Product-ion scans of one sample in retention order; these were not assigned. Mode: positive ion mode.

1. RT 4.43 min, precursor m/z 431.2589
peaks = [(178.888, 13), (279.083, 10), (293.175, 9), (296.898, 9), (323.152, 11), (369.727, 12), (395.241, 10), (410.801, 9), (429.249, 14), (431.261, 100)]

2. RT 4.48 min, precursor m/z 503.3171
peaks = [(134.091, 11), (161.087, 12), (253.152, 11), (317.245, 12), (320.234, 9), (342.195, 9), (345.004, 9), (359.060, 10), (500.228, 11), (503.322, 100)]

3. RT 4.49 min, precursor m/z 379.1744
peaks = [(105.073, 8), (129.024, 9), (147.083, 9), (181.153, 14), (259.133, 9), (319.151, 10), (321.170, 8), (361.281, 7), (367.002, 9), (379.169, 100)]

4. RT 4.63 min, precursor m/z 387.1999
peaks = [(165.127, 8), (175.108, 7), (193.124, 8), (261.045, 7), (262.900, 7), (295.185, 9), (323.137, 11), (329.169, 9), (370.913, 8), (387.200, 100)]

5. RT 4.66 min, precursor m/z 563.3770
peaks = [(86.097, 3), (121.102, 3), (175.099, 3), (205.891, 3), (235.176, 3), (271.177, 3), (437.263, 3), (447.242, 3), (560.340, 4), (563.374, 100)]

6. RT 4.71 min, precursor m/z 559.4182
peaks = [(99.084, 24), (117.089, 39), (176.134, 37), (303.137, 20), (309.226, 25), (421.229, 21), (444.235, 19), (541.401, 100), (542.379, 21), (557.292, 86)]

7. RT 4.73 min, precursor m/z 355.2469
peaks = [(99.121, 9), (129.036, 6), (147.035, 7), (173.135, 7), (179.083, 6), (253.018, 7), (273.338, 6), (276.093, 5), (294.966, 6), (355.248, 100)]

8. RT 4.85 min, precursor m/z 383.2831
peaks = [(168.093, 2), (171.138, 100), (172.142, 15), (239.149, 3), (365.253, 12), (366.260, 3), (381.193, 8)]

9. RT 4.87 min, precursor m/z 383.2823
peaks = [(89.061, 6), (133.085, 3), (171.138, 100), (172.142, 11), (173.142, 2), (365.256, 12), (366.262, 5), (381.187, 5)]

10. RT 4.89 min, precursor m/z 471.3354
peaks = [(89.060, 5), (133.088, 4), (171.138, 100), (172.143, 12), (409.179, 4), (453.305, 21), (454.310, 6), (469.203, 10), (471.334, 4)]

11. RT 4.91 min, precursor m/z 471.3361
peaks = [(89.060, 3), (133.087, 3), (171.138, 100), (172.142, 14), (177.114, 2), (453.305, 15), (454.311, 5), (471.332, 3)]

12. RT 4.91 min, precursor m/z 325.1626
peaks = [(81.072, 6), (87.042, 5), (123.078, 5), (123.118, 8), (180.104, 10), (203.136, 5), (265.140, 24), (322.004, 5), (323.183, 28), (325.165, 100)]

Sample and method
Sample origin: Homo sapiens
MS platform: maXis
Study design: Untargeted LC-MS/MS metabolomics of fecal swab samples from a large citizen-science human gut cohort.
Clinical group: unhealthy (not otherwise specified)
Material: feces
Extract: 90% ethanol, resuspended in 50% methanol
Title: AmericanGut3K dataset
Repository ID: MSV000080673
